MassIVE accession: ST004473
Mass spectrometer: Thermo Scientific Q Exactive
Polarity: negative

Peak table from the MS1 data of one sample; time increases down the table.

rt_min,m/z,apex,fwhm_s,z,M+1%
17.03,256.996,4.6e4,5,-,-
17.04,358.857,8.5e4,5,-,-
17.04,386.873,8.3e4,5,-,-
17.04,361.935,4.9e4,7,-,-
17.04,197.020,4.4e4,46,-,-
17.04,402.847,4.0e4,5,-,-
17.04,136.962,3.8e4,6,-,-
17.05,362.912,1.2e5,5,-,-
17.05,157.006,8.8e4,38,-,-
17.05,337.974,4.9e4,2,-,-
17.05,116.043,4.8e4,95,-,-
17.05,176.044,4.2e4,4,-,-
17.06,83.025,3.9e5,10,-,-
17.06,240.973,2.4e5,9,-,-
17.06,342.883,2.4e5,6,-,-
17.06,326.852,2.1e5,6,-,-
17.06,274.961,1.4e5,9,-,-
17.06,256.921,1.4e5,7,-,-
17.06,264.934,1.3e5,8,-,-
17.06,396.909,1.2e5,6,-,-
17.06,288.896,1.1e5,5,-,-
17.06,416.842,9.7e4,5,-,-
17.06,304.888,9.5e4,6,-,-
17.06,320.920,8.2e4,6,-,-
17.06,366.844,7.6e4,5,-,-
17.06,478.911,7.3e4,6,-,-
17.06,118.951,7.0e4,7,-,-
17.06,386.892,6.8e4,4,-,-
17.06,444.933,6.6e4,5,-,-
17.06,336.888,6.6e4,5,-,-
17.06,296.958,6.3e4,6,-,-
17.06,388.852,6.0e4,5,-,-
17.06,312.917,5.4e4,7,-,-
17.06,130.059,3.8e4,38,-,-
17.07,157.054,4.0e5,5,-,-
17.07,400.868,1.2e5,10,-,-
17.07,408.854,1.1e5,6,-,-
17.07,260.937,8.8e4,5,-,-
17.07,322.893,7.8e4,6,-,-
17.08,336.971,4.1e5,8,-,-
17.08,400.925,3.4e5,7,-,-
17.08,384.893,3.2e5,6,-,-
17.08,310.878,2.8e5,5,-,-
17.08,134.973,2.6e5,9,-,-
17.08,392.881,2.3e5,6,-,-
17.08,466.896,2.0e5,7,-,-
17.08,279.990,1.7e5,12,-,-
17.08,350.870,1.5e5,5,-,-
17.08,362.930,1.3e5,6,-,-
17.08,370.899,1.2e5,4,-,-
17.08,296.943,1.1e5,6,-,-
17.08,136.991,1.0e5,142,-,-
17.08,164.978,9.6e4,11,-,-
17.08,182.988,9.4e4,6,-,-
17.08,490.858,8.9e4,5,-,-
17.08,468.875,8.9e4,3,-,-
17.08,224.916,7.0e4,6,-,-
17.08,404.896,5.8e4,3,-,-
17.08,284.898,5.7e4,3,-,-
17.08,266.914,4.9e4,5,-,-
17.09,158.939,1.3e5,5,-,-
17.09,177.983,1.1e5,8,-,-
17.09,386.949,1.0e5,8,-,-
17.09,272.922,9.6e4,3,-,-
17.09,358.953,8.9e4,9,-,-
17.09,444.914,8.3e4,5,-,-
17.09,506.888,7.5e4,5,-,-
17.09,95.010,7.4e4,6,-,-
17.09,80.012,4.5e4,7,-,-
17.09,222.913,2.4e5,3,-,-
17.09,240.947,2.0e5,10,-,-
17.09,334.896,1.9e5,11,-,-
17.09,198.965,1.3e5,10,-,-
17.09,482.871,1.1e5,8,-,-
17.09,378.962,7.8e4,6,-,-
17.09,526.917,7.0e4,6,-,-
17.09,288.914,7.0e4,6,-,-
17.09,82.003,6.7e4,4,-,-
17.09,236.065,6.2e4,9,-,-
17.10,258.987,4.1e5,20,-,-
17.10,482.927,2.7e5,7,-,-
17.10,280.985,1.8e5,11,-,-
17.10,194.906,1.6e5,4,-,-
17.10,427.957,9.5e4,8,-,-
17.10,206.950,9.3e4,7,-,-
17.10,424.886,8.5e4,7,-,-
17.10,460.889,5.9e4,6,-,-
17.10,247.976,5.8e4,5,-,-
17.10,143.970,5.2e4,14,-,-
17.11,131.082,4.1e5,18,-,-
17.11,458.967,3.0e5,10,-,-
17.11,418.974,2.9e5,10,-,-
17.11,490.915,2.5e5,7,-,-
17.11,181.088,2.1e5,5,-,-
17.11,268.924,2.0e5,6,-,-
17.11,320.914,1.5e5,7,-,-
17.11,452.902,1.4e5,6,-,-
17.11,248.960,1.3e5,12,-,-
17.11,646.934,1.1e5,5,-,-
17.11,247.106,1.1e5,4,-,-
